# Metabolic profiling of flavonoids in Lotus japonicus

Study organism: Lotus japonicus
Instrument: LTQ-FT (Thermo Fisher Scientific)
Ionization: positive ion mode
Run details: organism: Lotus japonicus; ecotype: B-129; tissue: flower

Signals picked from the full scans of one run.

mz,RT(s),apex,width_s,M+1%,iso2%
297.0947,2110,2.2e4,19,-,-
433.1131,2110,1.8e4,20,-,-
370.6074,2110,5.5e3,15,-,-
224.7387,2110,3.5e3,25,-,-
1102.6589,2112,2.5e4,44,43,-
464.1155,2112,2.3e4,21,-,-
830.2725,2112,2.3e4,13,-,-
795.2354,2112,1.9e4,13,-,-
370.6127,2112,1.9e4,15,-,-
610.2718,2112,1.5e4,113,-,-
473.1811,2112,1.4e4,17,-,-
1126.6453,2112,1.1e4,14,-,-
1124.7865,2112,4.0e3,47,-,-
646.0988,2116,1.4e4,15,-,-
763.1878,2116,1.1e4,26,-,-
279.0865,2116,8.3e3,20,-,-
203.0950,2116,6.3e3,104,-,-
562.3599,2116,6.3e3,63,-,-
379.0387,2120,2.4e4,138,-,-
304.6413,2120,2.4e4,22,-,-
372.1258,2120,2.3e4,15,-,-
617.1453,2120,2.1e4,21,-,-
637.1516,2120,2.0e4,21,-,-
405.2081,2120,1.9e4,61,29,-
350.1408,2120,1.8e4,15,-,-
1125.6118,2120,1.0e4,18,-,-
551.3434,2120,6.9e3,21,-,-
375.2262,2120,6.8e3,43,-,-
503.0803,2120,6.7e3,21,-,-
367.5650,2120,4.2e3,36,-,-
927.2241,2124,3.4e4,21,-,-
683.2600,2124,2.7e4,13,-,-
615.1683,2124,2.4e4,15,-,-
1123.6067,2124,2.3e4,23,-,-
647.1067,2124,2.0e4,21,-,-
260.1128,2124,1.9e4,21,-,-
314.1235,2124,1.8e4,15,-,-
655.1010,2124,1.8e4,24,-,-
612.6623,2124,1.8e4,19,-,-
631.1335,2124,1.6e4,24,-,-
319.0792,2124,1.4e4,17,-,-
267.2360,2124,1.1e4,31,-,-
711.1772,2124,1.0e4,21,-,-
561.8583,2127,8.0e3,105,-,-
1219.3688,2131,3.4e4,8,-,-
299.5966,2131,2.8e4,17,59,-
1109.5102,2131,1.5e4,8,68,-
305.1424,2131,8.5e3,60,-,-
294.2639,2133,2.0e4,29,-,-
374.8934,2133,1.6e4,244,-,-
610.2135,2133,1.5e4,29,-,-
599.1775,2133,1.3e4,15,-,-
709.2350,2133,1.0e4,40,-,-
300.0974,2133,9.1e3,13,-,-
575.1766,2133,8.8e3,44,-,-
609.3028,2133,4.0e3,21,-,-
503.1832,2136,3.4e4,18,-,-
374.5621,2136,2.5e4,223,69,-
1140.6568,2136,2.4e4,66,-,-
1129.4760,2136,2.2e4,18,66,-
374.8966,2136,1.9e4,147,-,-
251.5949,2136,1.8e4,12,-,-
1124.7421,2136,1.3e4,239,-,-
615.1694,2136,1.2e4,13,-,-
1121.7327,2136,1.0e4,37,-,-
269.1148,2136,8.9e3,18,-,-
229.1411,2136,7.3e3,36,-,-
367.2297,2136,7.3e3,51,-,-
405.7108,2136,6.8e3,101,-,-
1102.6294,2136,5.4e3,49,-,-
367.5694,2136,4.4e3,34,-,-
1063.3788,2138,2.2e4,15,-,-
540.2441,2138,2.1e4,15,-,-
538.2189,2138,2.1e4,13,-,-
251.5962,2138,1.5e4,15,-,-
340.5838,2138,1.5e4,15,-,-
269.1141,2138,7.8e3,15,-,-
818.9833,2138,5.5e3,27,-,-
379.0987,2141,1.7e4,8,-,-
260.1128,2141,1.7e4,29,-,-
640.2240,2141,1.5e4,29,-,-
405.4587,2143,1.3e4,28,-,-
1119.6836,2146,1.2e4,164,-,-
1123.8134,2146,6.8e3,78,-,-
1123.5372,2146,6.2e3,85,-,-
559.8560,2146,3.8e3,31,-,-
235.1805,2149,3.5e4,69,-,-
568.2392,2156,1.4e4,15,-,-
533.2023,2156,1.3e4,11,-,-
849.2433,2160,3.0e4,19,42,-
235.1804,2160,2.7e4,11,-,-
321.1082,2160,2.2e4,15,-,-
203.0951,2160,6.4e3,57,-,-
376.0333,2164,2.4e4,26,-,-
645.2440,2164,2.2e4,19,-,-
551.8552,2164,1.6e4,32,-,-
1118.6817,2164,1.4e4,57,-,-
1147.7582,2164,8.5e3,55,-,-
551.3418,2164,7.5e3,52,-,-
260.1128,2167,1.5e4,15,-,-
711.1783,2167,1.2e4,30,-,-
613.3215,2167,1.2e4,35,-,-
565.1559,2167,9.2e3,22,-,-
594.1820,2167,9.1e3,61,-,-
570.8279,2167,8.6e3,52,-,-
1127.3355,2167,8.2e3,22,-,-
1124.7892,2167,6.2e3,48,-,-
224.7347,2167,6.0e3,38,-,-
270.1399,2167,5.7e3,98,-,-
559.3544,2167,5.5e3,57,-,-
367.5644,2171,5.0e3,65,-,-
252.0866,2175,2.0e4,15,-,-
540.9472,2175,1.3e4,90,-,-
879.2537,2175,1.3e4,26,-,-
559.8643,2175,1.1e4,91,-,-
391.2845,2175,1.0e4,119,-,-
1102.6607,2179,2.9e4,43,-,-
810.3929,2179,2.5e4,136,44,-
519.2417,2179,1.9e4,30,-,-
562.8357,2179,1.8e4,190,-,-
570.3258,2179,1.7e4,30,-,-
405.2085,2179,1.6e4,52,28,-
267.2359,2179,1.2e4,43,-,-
305.1429,2179,9.0e3,152,-,-
367.5718,2179,4.0e3,30,-,-
378.0306,2182,2.4e4,61,-,-
1141.6601,2182,1.1e4,66,-,-
818.4132,2182,1.1e4,43,-,-
812.4209,2182,9.1e3,43,-,-
207.1592,2182,7.9e3,34,-,-
1123.5488,2182,6.6e3,41,-,-
304.6409,2186,2.8e4,134,25,-
319.0790,2186,2.0e4,11,-,-
272.1921,2186,9.2e3,34,-,-
821.4070,2186,9.2e3,57,-,-
235.1804,2190,3.1e4,12,24,-
610.2139,2190,1.2e4,23,-,-
1126.6453,2190,1.1e4,84,-,-
203.0949,2190,6.9e3,53,-,-
260.1129,2193,1.9e4,75,-,-
609.1816,2193,1.4e4,19,-,-
1027.3662,2193,1.3e4,11,-,-
497.1213,2196,3.2e4,15,-,-
517.0868,2196,2.3e4,11,-,-
248.0581,2196,2.0e4,11,-,-
473.1802,2196,1.5e4,11,-,-
258.5479,2196,1.3e4,14,-,-
281.1706,2198,8.5e3,153,-,-
1123.5287,2198,6.7e3,37,-,-
818.9831,2200,2.3e4,34,-,-
280.9219,2200,1.3e4,89,-,-
589.6498,2200,1.2e4,27,-,-
590.1614,2200,1.1e4,25,-,-
1103.6628,2200,1.1e4,79,-,-
1121.7341,2200,9.4e3,25,-,-
861.2454,2203,3.7e4,16,-,-
1157.3347,2203,3.6e4,22,57,-
289.5914,2203,2.8e4,27,38,-
579.1976,2203,2.7e4,32,30,-
290.5876,2203,2.1e4,18,-,-
579.1319,2203,2.0e4,25,45,-
1303.3959,2203,1.9e4,11,-,-
216.5549,2203,1.6e4,20,-,-
250.2095,2203,1.3e4,61,-,-
1101.6296,2203,1.0e4,82,-,-
241.7417,2203,7.7e3,18,-,-
362.6170,2205,3.2e4,13,31,-
379.0387,2205,3.0e4,181,-,-
216.5566,2205,2.4e4,16,-,-
362.6114,2205,1.8e4,18,-,-
550.8415,2205,1.6e4,185,75,-
363.1166,2205,1.5e4,11,-,-
272.1909,2205,9.3e3,25,-,-
457.2410,2207,2.3e4,11,-,-
589.6598,2207,2.3e4,25,-,-
1465.3895,2207,1.8e4,11,144,-
1146.7549,2207,1.7e4,61,85,-
216.5575,2207,1.6e4,25,-,-
1325.3772,2207,1.5e4,13,-,-
433.1031,2207,1.1e4,29,-,-
241.7442,2207,1.0e4,13,-,-
381.0358,2209,1.4e4,23,-,-
579.2124,2209,1.1e4,22,-,-
1123.7825,2209,9.1e3,32,-,-
280.9230,2209,9.1e3,43,-,-
281.1729,2209,6.4e3,57,-,-
367.2382,2209,6.0e3,68,-,-
579.1110,2209,5.6e3,20,-,-
1134.2796,2211,3.3e4,27,112,-
374.5643,2211,2.7e4,76,-,-
1123.7415,2211,2.1e4,88,-,-
1241.3193,2211,1.5e4,11,-,-
266.2302,2211,1.2e4,14,-,-
320.5849,2211,9.3e3,20,-,-
1073.2782,2214,2.4e4,16,56,-
1424.8693,2214,1.5e4,25,-,-
320.5877,2214,8.5e3,11,-,-
579.1043,2214,4.9e3,18,-,-
333.0607,2216,3.5e4,18,-,-
618.6580,2216,2.4e4,27,-,-
1423.3630,2216,2.3e4,14,-,-
1127.6916,2216,2.1e4,174,79,-
1095.2197,2216,1.9e4,14,-,-
1104.3905,2216,1.1e4,28,-,-
207.1592,2216,1.0e4,37,-,-
294.2640,2218,2.4e4,69,-,-
1124.6124,2218,1.9e4,108,-,-
812.9913,2218,1.8e4,16,-,-
547.6305,2218,1.4e4,21,59,-
1011.1663,2218,1.1e4,19,55,-
1134.7814,2221,3.5e4,20,-,-
803.1693,2221,2.9e4,21,104,-
1381.8357,2221,2.2e4,11,-,-
1135.1905,2221,1.7e4,18,46,-
1093.2552,2221,1.6e4,11,-,-
561.8584,2221,1.1e4,74,-,-
247.5612,2221,8.8e3,34,-,-
495.1352,2221,8.7e3,34,-,-
374.8993,2223,1.5e4,38,42,-
280.9197,2223,1.1e4,222,-,-
619.1595,2223,1.1e4,11,-,-
1096.2197,2223,1.0e4,14,-,-
267.2359,2223,8.8e3,45,-,-
505.6023,2223,7.9e3,16,-,-
547.6211,2223,6.9e3,16,78,-
258.5492,2223,5.9e3,25,-,-
375.2347,2223,5.0e3,26,-,-
556.1158,2225,2.0e4,19,68,-
580.2542,2225,1.2e4,19,-,-
281.1670,2225,4.9e3,40,-,-
609.1820,2227,3.6e4,17,33,-
581.1508,2227,1.6e4,15,-,-
405.2107,2227,1.5e4,29,37,-
818.4126,2227,1.0e4,31,-,-
609.2591,2227,6.8e3,15,-,-
258.5472,2227,5.8e3,9,-,-
800.2613,2230,1.7e4,21,-,-
444.2231,2230,1.5e4,12,-,-
224.1856,2230,1.1e4,17,-,-
370.6025,2230,9.4e3,16,-,-
611.1604,2230,9.1e3,10,-,-
570.8273,2230,8.0e3,19,-,-
540.6126,2232,1.8e4,13,-,-
203.0948,2232,5.4e3,22,-,-
551.8553,2235,1.4e4,29,-,-
272.1915,2235,9.7e3,29,-,-
1102.6581,2238,2.7e4,79,-,-
405.2027,2238,6.7e3,56,-,-
1123.6070,2240,2.7e4,154,-,-
374.5590,2240,2.5e4,374,-,-
810.8948,2240,2.2e4,36,-,-
563.3453,2240,1.0e4,149,-,-
570.3256,2240,1.0e4,21,-,-
305.1431,2240,9.6e3,80,-,-
405.4539,2240,7.7e3,35,-,-
561.8660,2240,4.1e3,29,-,-
612.3229,2244,2.7e4,10,-,-
449.1084,2244,2.3e4,13,-,-
617.2786,2244,2.2e4,14,-,-
812.4195,2244,1.1e4,15,-,-
360.6145,2244,8.4e3,16,-,-
812.9909,2250,2.6e4,18,-,-
465.0756,2250,1.6e4,23,-,-
562.3601,2250,7.6e3,22,-,-
293.0547,2250,6.4e3,16,-,-
475.5851,2252,2.4e4,40,52,-
294.2640,2254,1.9e4,34,-,-
550.8416,2254,1.3e4,35,55,-
317.0611,2254,1.0e4,22,-,-
317.0578,2254,8.9e3,36,-,-
1121.7290,2254,8.1e3,27,-,-
281.1735,2254,6.7e3,40,-,-
354.1761,2256,2.1e4,19,-,-
260.1129,2256,1.6e4,32,-,-
243.5412,2256,1.2e4,26,-,-
951.1275,2256,1.1e4,16,-,-
474.3377,2256,9.7e3,31,-,-
358.0631,2256,8.8e3,38,-,-
818.9826,2259,3.7e4,24,-,-
929.1985,2259,3.4e4,16,-,-
984.1213,2259,3.3e4,43,-,-
1074.3797,2259,2.8e4,21,-,-
1412.2685,2259,2.3e4,36,-,-
243.5424,2259,1.6e4,49,-,-
1417.2525,2259,1.5e4,38,-,-
995.1081,2259,1.5e4,40,-,-
243.5434,2259,1.3e4,49,-,-
994.1111,2259,1.3e4,36,-,-
224.1855,2259,9.9e3,16,-,-
377.0416,2261,3.3e4,347,-,-
817.9889,2261,1.8e4,20,-,-
304.0530,2261,1.7e4,18,-,-
476.0963,2261,1.5e4,18,-,-
465.1258,2261,1.5e4,22,-,-
948.6427,2261,1.4e4,40,-,-
317.0631,2261,1.0e4,40,-,-
468.1103,2263,2.2e4,40,-,-
465.1340,2263,8.9e3,31,-,-
378.0298,2265,2.9e4,13,-,-
465.1202,2265,2.5e4,34,-,-
465.0793,2265,2.0e4,38,37,-
232.5453,2265,1.1e4,16,-,-
465.1281,2265,8.8e3,45,-,-
232.5549,2268,2.2e4,36,-,-
367.2382,2268,7.3e3,18,-,-
466.0944,2270,3.2e4,36,-,-
944.2863,2270,1.0e4,9,-,-
420.6338,2272,1.0e4,20,-,-
1180.6732,2272,7.4e3,11,-,-
949.6769,2274,3.0e4,40,-,-
420.6388,2274,2.3e4,22,-,-
1447.2100,2274,1.1e4,32,-,-
465.1420,2274,8.3e3,31,-,-
304.0535,2277,1.3e4,20,-,-
503.0588,2277,8.9e3,20,-,-
272.1911,2277,7.7e3,18,-,-
1413.2721,2279,2.5e4,38,94,-
791.1043,2279,1.8e4,23,-,-
948.1415,2279,1.4e4,38,-,-
716.1063,2279,1.2e4,43,-,-
488.0800,2279,6.6e3,20,-,-
1412.7694,2281,3.0e4,36,78,-
294.2640,2281,2.4e4,18,-,-
1181.7250,2281,2.1e4,40,-,-
1042.4649,2281,1.3e4,18,-,-
717.6297,2281,1.3e4,16,-,-
983.0839,2281,1.2e4,18,-,-
317.0648,2281,9.7e3,43,-,-
474.0916,2281,5.5e3,11,-,-
491.5597,2281,5.4e3,11,-,-
1123.8029,2281,5.2e3,11,-,-
233.0543,2283,3.3e4,21,-,-
378.0302,2283,2.0e4,18,-,-
819.9856,2283,1.1e4,18,-,-
293.0553,2283,9.4e3,18,-,-
465.0588,2283,7.6e3,36,-,-
563.3429,2283,6.6e3,23,-,-
1000.4540,2286,1.3e4,37,-,-
224.1857,2286,9.6e3,25,-,-
447.1290,2288,1.5e4,17,-,-
405.4544,2288,9.5e3,52,-,-
654.2397,2290,1.8e4,19,-,-
250.2094,2290,7.4e3,34,-,-
659.1945,2293,1.2e4,14,-,-
563.3452,2293,9.3e3,50,-,-
818.4135,2293,9.1e3,15,-,-
613.3207,2295,1.6e4,12,-,-
1123.7412,2295,1.4e4,74,-,-
551.8549,2295,1.2e4,49,-,-
305.1423,2295,8.7e3,40,-,-
562.3617,2295,8.3e3,28,-,-
203.0953,2295,5.5e3,28,-,-
1144.4971,2297,9.7e3,29,-,-
229.1409,2297,9.2e3,12,-,-
595.1656,2297,7.7e3,21,-,-
1123.7819,2297,7.6e3,13,-,-
543.1842,2300,3.3e4,14,-,-
538.2289,2300,3.0e4,18,-,-
376.0315,2300,1.5e4,15,-,-
260.1128,2300,1.4e4,22,-,-
280.9196,2300,1.3e4,65,-,-
624.1929,2300,9.3e3,10,-,-
391.2846,2300,9.0e3,18,-,-
281.1695,2300,7.8e3,47,-,-
559.8643,2300,7.2e3,58,-,-
609.2567,2300,5.3e3,19,-,-
249.2037,2302,1.4e4,14,-,-
341.1385,2302,1.3e4,13,-,-
224.1856,2302,1.2e4,46,-,-
552.3544,2302,7.5e3,33,-,-
811.3773,2302,4.3e3,22,-,-
562.8436,2305,3.0e4,116,-,-
405.2083,2305,1.8e4,47,-,-
294.2638,2305,1.7e4,18,-,-
1146.7552,2305,1.6e4,21,40,-
1126.6455,2305,1.3e4,30,-,-
1118.6811,2305,1.2e4,70,79,-
380.0274,2305,7.9e3,19,-,-
1123.5502,2305,6.0e3,86,-,-
559.3522,2305,5.5e3,33,-,-
810.3755,2305,5.2e3,35,-,-
489.1947,2309,3.7e4,14,-,-
1102.6590,2309,2.8e4,27,44,-
378.0301,2309,2.3e4,10,-,-
374.5650,2309,2.3e4,97,64,-
280.9221,2309,9.2e3,116,-,-
367.5646,2309,4.9e3,35,-,-
1123.5327,2309,4.5e3,38,-,-
562.8357,2312,1.4e4,132,41,-
570.3251,2312,1.3e4,38,-,-
1251.4911,2312,1.2e4,21,98,-
281.1703,2312,7.5e3,93,-,-
270.1392,2312,5.4e3,43,-,-
224.7350,2312,5.4e3,21,-,-
540.9469,2316,1.8e4,40,-,-
793.2543,2316,1.5e4,11,-,-
405.4591,2316,1.5e4,100,-,-
965.1959,2316,1.4e4,13,-,-
272.1913,2316,1.1e4,26,-,-
613.3208,2316,8.0e3,38,-,-
